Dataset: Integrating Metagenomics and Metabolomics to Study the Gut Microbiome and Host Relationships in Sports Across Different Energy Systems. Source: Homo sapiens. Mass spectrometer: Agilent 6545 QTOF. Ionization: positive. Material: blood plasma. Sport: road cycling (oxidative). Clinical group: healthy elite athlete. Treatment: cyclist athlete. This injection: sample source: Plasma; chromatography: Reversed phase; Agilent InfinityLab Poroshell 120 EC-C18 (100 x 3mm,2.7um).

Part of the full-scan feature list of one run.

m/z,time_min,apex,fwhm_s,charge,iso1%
807.573,12.45,2.6e3,27,-,-
352.338,12.45,1.2e3,15,-,-
570.354,12.46,5.4e3,5,1,44
478.348,12.46,4.6e3,8,2,63
459.179,12.46,3.4e3,6,-,-
469.835,12.46,3.3e3,6,2,41
259.112,12.46,3.3e3,4,-,-
446.338,12.46,2.6e3,4,-,-
421.226,12.46,2.2e3,5,-,-
443.206,12.48,3.8e3,6,-,-
319.285,12.48,2.6e3,8,-,-
780.586,12.48,1.9e3,5,-,-
270.316,12.50,8.8e3,9,1,20
456.337,12.50,4.1e3,7,2,53
447.822,12.50,2.9e3,6,2,65
341.267,12.50,1.8e3,9,-,-
894.639,12.50,1.6e3,6,-,-
114.091,12.51,1.5e3,25,-,-
850.612,12.53,3.8e3,8,1,53
425.809,12.53,3.7e3,6,2,48
273.186,12.53,2.5e3,5,-,-
149.060,12.53,2.5e3,8,-,-
434.324,12.53,1.7e3,4,-,-
221.190,12.53,1.3e3,18,-,-
212.238,12.53,1.2e3,13,-,-
355.071,12.55,8.8e3,4,-,-
371.102,12.55,7.9e3,4,1,40
224.065,12.55,6.5e3,4,-,-
149.046,12.55,6.3e3,5,-,-
297.083,12.55,5.4e3,4,-,-
207.033,12.55,5.2e3,4,-,-
411.094,12.55,4.4e3,4,-,-
356.070,12.55,3.7e3,5,-,-
225.061,12.55,3.4e3,4,-,-
209.012,12.55,3.0e3,3,-,-
151.025,12.55,2.7e3,4,-,-
403.796,12.55,1.3e3,6,-,-
807.585,12.56,5.2e3,4,-,-
85.945,12.56,2.1e3,7,-,-
346.009,12.56,1.6e3,42,-,-
324.363,12.58,3.9e3,8,-,-
325.367,12.58,1.5e3,6,-,-
249.186,12.58,1.2e3,34,-,-
906.490,12.60,1.4e3,21,-,-
121.039,12.61,8.8e3,5,-,-
361.222,12.61,8.4e3,5,1,27
111.007,12.61,8.2e3,5,-,-
259.154,12.61,7.5e3,6,1,13
301.141,12.61,7.4e3,5,1,17
93.033,12.61,7.0e3,5,-,-
590.382,12.61,6.2e3,5,-,-
399.180,12.61,2.2e3,8,-,-
122.054,12.61,1.9e3,12,-,-
819.609,12.61,1.2e3,10,-,-
811.667,12.63,8.3e3,5,1,45
729.593,12.63,8.2e3,5,1,53
772.587,12.63,7.4e3,5,1,55
834.601,12.63,7.2e3,6,1,46
757.622,12.63,7.0e3,5,-,-
705.590,12.63,6.8e3,5,1,52
598.387,12.63,5.6e3,4,-,-
191.143,12.63,5.6e3,5,-,-
809.649,12.63,5.0e3,5,-,-
139.003,12.63,4.9e3,5,-,-
306.092,12.63,4.6e3,5,-,-
496.374,12.63,4.5e3,6,1,42
790.573,12.63,4.5e3,6,-,-
706.539,12.63,4.3e3,5,1,52
718.567,12.63,4.0e3,7,-,-
718.584,12.63,3.7e3,5,-,-
732.607,12.63,3.5e3,5,-,-
731.604,12.63,3.5e3,6,-,-
291.068,12.63,3.4e3,5,-,-
793.593,12.63,3.3e3,5,-,-
719.573,12.63,3.1e3,7,-,-
520.338,12.63,2.8e3,6,1,52
68.998,12.63,2.7e3,5,-,-
715.574,12.63,2.6e3,5,-,-
689.560,12.63,2.5e3,5,1,57
701.560,12.63,2.4e3,7,-,-
385.308,12.63,2.4e3,4,-,-
799.669,12.63,2.4e3,5,-,-
157.013,12.63,2.2e3,4,-,-
838.632,12.63,2.1e3,6,-,-
743.606,12.63,2.0e3,8,-,-
730.538,12.63,1.9e3,8,-,-
150.050,12.63,1.7e3,6,-,-
687.545,12.63,1.6e3,6,-,-
822.636,12.63,1.5e3,6,-,-
725.558,12.63,1.5e3,9,1,59
360.363,12.65,7.2e3,5,1,28
506.361,12.65,4.6e3,5,-,-
756.605,12.65,2.7e3,9,-,-
769.560,12.65,2.5e3,9,-,-
717.592,12.65,2.4e3,5,-,-
781.594,12.65,1.3e3,5,-,-
315.196,12.65,1.3e3,7,-,-
221.154,12.65,1.2e3,9,-,-
217.123,12.65,1.2e3,11,-,-
395.277,12.66,4.5e3,4,-,-
355.285,12.66,3.2e3,4,-,-
119.086,12.66,3.2e3,5,-,-
209.154,12.66,1.5e3,9,-,-
445.332,12.66,1.2e3,10,-,-
353.267,12.66,1.2e3,8,-,-
301.218,12.68,1.6e3,4,-,-
461.326,12.68,1.2e3,22,-,-
501.319,12.68,1.2e3,7,-,-
352.341,12.68,1.2e3,20,-,-
363.311,12.70,5.9e3,7,1,28
385.293,12.70,5.6e3,5,1,27
487.232,12.70,3.8e3,7,1,38
465.250,12.70,2.7e3,7,-,-
380.337,12.70,2.5e3,6,-,-
460.295,12.70,1.7e3,5,-,-
613.453,12.70,1.6e3,4,-,-
107.086,12.70,1.5e3,18,-,-
381.341,12.70,1.4e3,5,-,-
481.352,12.70,1.2e3,11,-,-
503.206,12.71,2.5e3,10,1,30
540.427,12.71,2.0e3,6,-,-
546.375,12.71,2.0e3,6,2,71
416.372,12.71,1.8e3,9,-,-
401.268,12.71,1.2e3,9,-,-
569.428,12.73,2.3e3,8,-,-
536.372,12.74,6.1e3,9,1,35
524.368,12.74,5.0e3,6,2,39
525.400,12.74,2.9e3,6,-,-
493.835,12.74,1.9e3,6,2,77
614.451,12.74,1.8e3,5,-,-
546.451,12.74,1.4e3,4,-,-
112.099,12.74,1.4e3,25,-,-
406.330,12.74,1.2e3,17,-,-
502.348,12.76,3.6e3,9,2,70
570.425,12.78,2.2e3,5,-,-
96.937,12.78,1.3e3,28,-,-
480.336,12.79,5.4e3,6,2,44
481.374,12.79,4.0e3,6,-,-
161.097,12.79,2.3e3,8,-,-
117.935,12.79,1.8e3,27,-,-
118.967,12.79,1.8e3,13,-,-
880.478,12.79,1.5e3,30,-,-
942.635,12.79,1.4e3,14,1,62
139.003,12.79,1.3e3,5,-,-
577.519,12.79,1.2e3,7,-,-
339.196,12.81,8.9e3,7,-,-
437.348,12.81,5.9e3,7,1,32
471.822,12.81,3.0e3,8,2,63
228.269,12.81,1.5e3,11,-,-
247.206,12.81,1.4e3,11,-,-
283.225,12.81,1.4e3,5,-,-
283.176,12.81,1.2e3,11,-,-
395.278,12.83,3.8e3,4,-,-
458.322,12.83,3.5e3,9,2,61
305.269,12.83,3.4e3,5,-,-
449.809,12.83,3.1e3,7,2,52
355.284,12.83,2.8e3,4,-,-
534.392,12.83,2.8e3,4,1,52
89.060,12.83,2.7e3,14,-,-
482.373,12.83,2.7e3,6,-,-
151.097,12.83,1.8e3,8,-,-
195.122,12.83,1.5e3,33,-,-
585.375,12.83,1.5e3,50,-,-
415.304,12.83,1.5e3,6,-,-
327.252,12.83,1.2e3,4,-,-
311.295,12.84,4.9e3,5,-,-
898.611,12.84,4.0e3,11,1,49
496.376,12.84,3.9e3,6,-,-
431.433,12.84,2.1e3,4,-,-
772.470,12.84,1.6e3,7,-,-
728.444,12.84,1.5e3,7,-,-
227.201,12.84,1.5e3,13,-,-
366.322,12.84,1.3e3,5,-,-
239.149,12.84,1.2e3,25,-,-
429.319,12.86,6.1e3,5,-,-
531.257,12.86,4.2e3,5,-,-
233.190,12.86,1.3e3,25,-,-
424.364,12.88,5.0e3,6,-,-
494.360,12.88,2.9e3,6,-,-
407.338,12.88,2.7e3,6,-,-
769.552,12.88,1.6e3,9,-,-
184.099,12.89,4.8e3,5,-,-
820.526,12.91,4.3e3,21,-,-
102.092,12.91,2.3e3,77,-,-
608.324,12.91,1.6e3,4,-,-
833.351,12.91,1.2e3,5,-,-
506.362,12.93,7.9e3,5,-,-
646.279,12.93,7.4e3,6,1,45
623.291,12.93,6.3e3,4,1,50
487.280,12.93,4.5e3,4,-,-
626.297,12.93,3.9e3,6,1,53
869.374,12.93,2.9e3,6,1,52
797.532,12.93,2.6e3,6,-,-
662.253,12.93,2.5e3,5,-,-
566.341,12.93,2.4e3,5,-,-
619.294,12.93,2.2e3,7,-,-
240.100,12.93,2.2e3,6,-,-
891.357,12.93,1.8e3,4,-,-
616.268,12.93,1.6e3,8,-,-
592.346,12.93,1.6e3,4,-,-
